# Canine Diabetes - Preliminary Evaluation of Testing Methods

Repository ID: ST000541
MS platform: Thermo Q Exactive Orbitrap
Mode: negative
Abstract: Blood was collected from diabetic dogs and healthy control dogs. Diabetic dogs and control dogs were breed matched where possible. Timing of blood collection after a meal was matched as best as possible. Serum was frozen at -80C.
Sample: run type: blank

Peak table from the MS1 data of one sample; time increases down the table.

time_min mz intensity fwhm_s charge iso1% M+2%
14.09 90.933 1.0e5 5 - - -
14.09 135.903 3.4e4 31 - - -
14.10 313.078 2.4e4 5 - - -
14.10 82.029 3.1e4 3 - - -
14.10 849.548 4.4e4 39 - - -
14.11 816.527 3.9e4 3 - - -
14.11 186.078 2.7e4 4 - - -
14.11 191.057 2.5e4 2 - - -
14.11 147.067 2.5e4 3 - - -
14.11 138.067 3.7e4 5 - - -
14.11 171.932 2.7e4 11 - - -
14.12 247.170 5.5e4 2 - - -
14.12 96.969 1.1e5 35 - - -
14.13 748.570 8.8e4 107 - - -
14.13 299.259 1.1e5 2 - - -
14.13 354.828 2.9e4 5 - - -
14.13 213.880 2.5e4 3 - - -
14.14 117.060 6.4e4 3 - - -
14.14 175.062 3.0e4 3 - - -
14.15 116.798 4.4e4 2 - - -
14.15 361.205 1.4e5 2 1 23 -
14.15 553.132 3.9e4 33 1 22 -
14.16 112.999 1.1e5 5 - - -
14.16 120.996 9.5e4 2 - - -
14.16 116.962 1.3e5 30 - - -
14.17 83.930 3.5e4 6 - - -
14.17 137.987 2.4e4 2 - - -
14.18 152.925 2.9e4 4 - - -
14.18 186.079 2.8e4 2 - - -
14.19 271.228 7.1e4 3 - - -
14.19 291.160 4.5e4 4 - - -
14.19 162.842 2.6e4 4 - - -
14.19 870.548 5.2e4 59 - - -
14.20 90.933 1.1e5 51 - - -
14.20 117.061 6.4e4 2 - - -
14.20 212.911 1.3e5 160 - - -
14.20 161.935 1.3e5 188 - - -
14.20 116.963 1.1e5 4 - - -
14.20 116.798 4.5e4 1 - - -
14.20 163.931 2.9e4 5 - - -
14.21 116.895 1.2e5 30 - - -
14.21 82.971 4.3e4 38 - - -
14.22 116.795 5.1e4 2 - - -
14.22 239.059 3.4e4 20 - - -
14.22 104.025 3.0e4 1 - - -
14.22 97.041 2.4e4 11 - - -
14.24 178.842 2.9e4 2 - - -
14.24 164.839 2.6e4 4 - - -
14.24 116.796 4.9e4 1 - - -
14.24 265.127 2.8e4 1 - - -
14.25 116.962 1.3e5 2 - - -
14.25 294.182 2.9e4 7 - - -
14.25 115.040 2.7e4 6 - - -
14.26 116.894 1.2e5 2 - - -
14.26 82.029 3.8e4 2 - - -
14.26 173.083 2.7e4 3 - - -
14.27 121.052 1.0e5 3 - - -
14.27 149.047 6.8e4 3 - - -
14.27 104.025 4.4e4 1 - - -
14.27 125.900 4.0e4 3 - - -
14.27 111.020 3.5e4 3 - - -
14.27 95.025 3.4e4 2 - - -
14.27 135.031 3.4e4 2 - - -
14.27 175.063 3.4e4 2 - - -
14.27 134.072 3.3e4 1 - - -
14.27 164.047 3.1e4 1 - - -
14.27 90.009 3.1e4 1 - - -
14.27 124.028 2.6e4 1 - - -
14.27 871.553 2.6e4 3 - - -
14.27 122.036 1.5e5 3 - - -
14.27 205.966 1.0e5 1 - - -
14.27 107.025 8.8e4 3 - - -
14.27 108.020 6.5e4 1 - - -
14.27 138.067 5.8e4 3 - - -
14.27 172.063 4.9e4 2 - - -
14.27 191.057 4.6e4 3 - - -
14.27 140.047 4.2e4 1 - - -
14.27 147.067 4.0e4 1 - - -
14.27 125.036 4.0e4 1 - - -
14.27 127.051 4.0e4 3 - - -
14.27 203.939 3.7e4 1 - - -
14.27 113.035 3.5e4 4 - - -
14.27 152.046 2.6e4 2 - - -
14.27 88.988 2.5e4 3 - - -
14.27 112.999 1.2e5 15 - - -
14.28 117.060 5.3e4 2 - - -
14.28 116.796 4.3e4 2 - - -
14.28 745.551 3.0e4 10 - - -
14.28 320.890 2.8e4 3 - - -
14.28 163.063 1.6e5 3 - - -
14.28 148.052 1.3e5 1 - - -
14.28 132.057 1.3e5 3 - - -
14.28 171.067 6.7e4 3 - - -
14.28 159.067 6.6e4 2 - - -
14.28 186.078 6.1e4 2 - - -
14.28 150.067 5.6e4 3 - - -
14.28 119.025 5.1e4 4 - - -
14.28 175.062 5.0e4 2 - - -
14.28 198.078 4.2e4 1 - - -
14.28 121.041 4.1e4 2 - - -
